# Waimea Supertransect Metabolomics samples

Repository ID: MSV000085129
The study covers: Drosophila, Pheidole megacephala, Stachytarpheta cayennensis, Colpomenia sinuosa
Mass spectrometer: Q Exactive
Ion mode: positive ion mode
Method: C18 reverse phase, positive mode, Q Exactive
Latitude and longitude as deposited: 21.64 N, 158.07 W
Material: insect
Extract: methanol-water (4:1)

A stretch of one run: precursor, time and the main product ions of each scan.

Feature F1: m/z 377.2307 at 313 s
81.0707=0.066;
93.0706=0.101;
95.0856=0.096;
133.1012=0.052;
140.0628=0.050;
143.0854=0.073;
145.1010=0.065;
207.0980=0.057;
237.1083=0.112;
310.2892=0.067;
377.2303=1.000

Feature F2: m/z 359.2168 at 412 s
90.9769=0.074;
229.0809=1.000;
310.2716=0.110;
341.2067=0.137

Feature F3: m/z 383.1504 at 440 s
100.0291=0.048;
315.1622=0.417;
315.1929=0.067;
383.1505=1.000

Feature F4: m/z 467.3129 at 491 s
194.9362=0.081;
262.9236=0.110;
310.1949=0.052;
421.2235=0.107;
467.3134=1.000

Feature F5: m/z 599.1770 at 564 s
90.9771=0.355;
114.0125=0.024;
129.9326=0.021;
158.9642=0.140;
226.9512=0.092;
327.2270=1.000;
388.1998=0.028;
395.2134=0.121;
405.4292=0.025;
458.7429=0.025;
463.2010=0.067

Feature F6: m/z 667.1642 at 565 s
90.9773=0.341;
101.8972=0.045;
112.8541=0.043;
125.8899=0.049;
153.0032=0.051;
158.9644=0.344;
226.9517=0.184;
327.2267=1.000;
395.2143=0.183;
463.2031=0.266;
527.8965=0.055;
548.4881=0.042;
591.9716=0.047

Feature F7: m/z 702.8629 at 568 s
90.9771=0.606;
158.9641=0.713;
207.0507=0.026;
215.8493=0.027;
226.9514=1.000;
285.8267=0.026;
362.9281=0.129;
684.6449=0.030

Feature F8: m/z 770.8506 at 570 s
90.9772=0.540;
145.8141=0.037;
158.9640=0.624;
226.9512=1.000;
226.9726=0.066;
310.2795=0.054;
362.9262=0.084

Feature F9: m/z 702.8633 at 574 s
90.9772=0.470;
158.9642=0.590;
226.9514=1.000;
294.9391=0.030;
362.9257=0.131

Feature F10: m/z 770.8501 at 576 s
90.9771=0.536;
99.0529=0.022;
158.9641=0.705;
226.9284=0.049;
226.9513=1.000;
294.9390=0.033;
362.9259=0.158;
430.9155=0.069;
432.7774=0.028;
510.8804=0.025;
567.6761=0.031

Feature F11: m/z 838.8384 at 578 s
90.9771=0.491;
104.8763=0.022;
158.9640=0.614;
226.9515=1.000;
294.9400=0.027;
362.9257=0.189;
407.8721=0.031;
430.9104=0.055;
517.9685=0.038;
534.5326=0.029;
598.7540=0.026;
789.1392=0.031

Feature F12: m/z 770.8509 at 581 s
90.9772=0.569;
158.9641=0.686;
226.9514=1.000;
312.2971=0.021;
362.9281=0.146;
377.6920=0.023;
430.9141=0.045;
594.6115=0.029

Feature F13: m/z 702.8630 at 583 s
90.9772=0.482;
158.9641=0.619;
226.9514=1.000;
294.9387=0.029;
362.9261=0.110

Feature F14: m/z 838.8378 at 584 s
90.9771=0.534;
158.9641=0.654;
226.9513=1.000;
266.2198=0.021;
287.2841=0.024;
294.9383=0.031;
310.2791=0.029;
362.9264=0.155;
402.0367=0.022;
430.9138=0.087;
486.0690=0.026

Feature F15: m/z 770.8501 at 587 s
90.9772=0.567;
158.9640=0.689;
226.9515=1.000;
294.9386=0.030;
362.9243=0.112;
404.6692=0.020;
430.9131=0.044

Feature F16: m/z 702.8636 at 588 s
90.9771=0.547;
158.9641=0.646;
226.9514=1.000;
294.9387=0.022;
362.9255=0.117

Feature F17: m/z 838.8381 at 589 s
90.9772=0.428;
158.9640=0.645;
226.9514=1.000;
294.9390=0.034;
358.3580=0.024;
362.9261=0.154;
430.9129=0.113;
584.9982=0.021;
648.3569=0.022

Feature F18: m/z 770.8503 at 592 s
90.9772=0.494;
158.9641=0.616;
226.9514=1.000;
362.9267=0.138;
430.9140=0.054

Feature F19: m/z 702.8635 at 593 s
90.9772=0.551;
158.9641=0.618;
226.9514=1.000;
294.9388=0.028;
362.9261=0.109

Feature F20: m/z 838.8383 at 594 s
90.9772=0.516;
158.9641=0.698;
205.8566=0.020;
226.9515=1.000;
294.9385=0.023;
362.9262=0.178;
400.8008=0.021;
430.9138=0.098;
439.4455=0.021

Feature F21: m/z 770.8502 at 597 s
90.9771=0.542;
158.9641=0.691;
226.9514=1.000;
362.9247=0.148;
430.9127=0.054

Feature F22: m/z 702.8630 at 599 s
90.9772=0.485;
158.9641=0.625;
226.9515=1.000;
294.9388=0.033;
362.9261=0.119;
430.9137=0.025

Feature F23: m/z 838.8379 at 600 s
90.9771=0.436;
158.9641=0.666;
226.9514=1.000;
294.9385=0.022;
362.9262=0.167;
430.9134=0.087;
657.2416=0.023

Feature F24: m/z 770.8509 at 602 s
90.9771=0.502;
158.9640=0.628;
226.9514=1.000;
294.9395=0.021;
362.9265=0.117;
430.9152=0.051

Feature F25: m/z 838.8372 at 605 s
90.9771=0.468;
158.9640=0.705;
226.9514=1.000;
294.9406=0.026;
362.9250=0.135;
430.9143=0.086

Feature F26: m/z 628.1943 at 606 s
91.0578=0.254;
114.0737=0.032;
149.0449=0.102;
167.0555=0.078;
223.0635=0.536;
225.0428=0.339;
227.0222=0.086;
266.9987=0.025;
268.9779=0.163;
281.0509=0.131;
283.0307=0.033;
285.0094=0.600;
297.0824=0.040;
299.0615=0.355;
303.0209=0.025;
341.0176=0.044;
355.0695=1.000;
359.0283=0.176;
371.1012=0.202;
373.0798=0.051;
429.0884=0.076

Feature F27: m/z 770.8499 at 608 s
90.9771=0.491;
158.9640=0.572;
226.9513=1.000;
294.9384=0.023;
362.9265=0.112;
430.9126=0.038

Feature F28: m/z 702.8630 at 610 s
90.9771=0.520;
158.9640=0.707;
226.9513=1.000;
294.9388=0.020;
362.9259=0.123;
430.9138=0.024

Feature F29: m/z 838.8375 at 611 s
90.9771=0.518;
158.9640=0.725;
226.9513=1.000;
272.1442=0.020;
294.9362=0.043;
362.9255=0.173;
430.9130=0.081;
507.6537=0.021;
712.3184=0.022

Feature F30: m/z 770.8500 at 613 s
90.9771=0.538;
158.9640=0.652;
226.9514=1.000;
294.9397=0.025;
362.9271=0.117;
430.9140=0.053

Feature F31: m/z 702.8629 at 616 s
90.9771=0.526;
158.9640=0.579;
226.9513=1.000;
294.9398=0.033;
362.9254=0.132;
430.9139=0.021

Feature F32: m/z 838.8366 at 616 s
90.9771=0.532;
158.9640=0.679;
226.9513=1.000;
310.2372=0.030;
310.2668=0.028;
362.9251=0.167;
363.7320=0.026;
430.9169=0.075;
506.4196=0.025;
733.4774=0.027

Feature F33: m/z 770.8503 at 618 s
90.9771=0.551;
158.9640=0.728;
226.9513=1.000;
294.9395=0.037;
310.2663=0.023;
362.9258=0.146;
430.9160=0.061

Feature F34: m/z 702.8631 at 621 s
90.9771=0.484;
158.9641=0.646;
226.9513=1.000;
294.9385=0.037;
362.9269=0.117;
430.9137=0.027

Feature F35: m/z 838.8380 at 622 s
90.9772=0.478;
158.9641=0.733;
200.0689=0.036;
221.2526=0.036;
225.8118=0.044;
226.9514=1.000;
226.9715=0.060;
362.9249=0.225;
430.9149=0.081

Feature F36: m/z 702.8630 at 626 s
90.9771=0.510;
158.9640=0.612;
226.9512=1.000;
294.9379=0.024;
362.9261=0.114

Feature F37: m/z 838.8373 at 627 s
90.9771=0.447;
158.9640=0.569;
196.9531=0.021;
226.9514=1.000;
228.8390=0.020;
239.8230=0.021;
294.9387=0.026;
338.9662=0.022;
362.9254=0.144;
430.9112=0.102;
439.7873=0.020;
644.8022=0.022

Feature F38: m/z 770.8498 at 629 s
90.9771=0.525;
158.9640=0.603;
226.9513=1.000;
362.9265=0.133;
430.9149=0.025

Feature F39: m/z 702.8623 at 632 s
90.9771=0.498;
158.9641=0.633;
226.9514=1.000;
294.9389=0.020;
362.9262=0.122;
430.9144=0.022

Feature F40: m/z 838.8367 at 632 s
90.9771=0.438;
158.9640=0.603;
183.9937=0.032;
226.9513=1.000;
260.8439=0.026;
362.9263=0.154;
363.9535=0.026;
430.9122=0.102;
644.2496=0.026
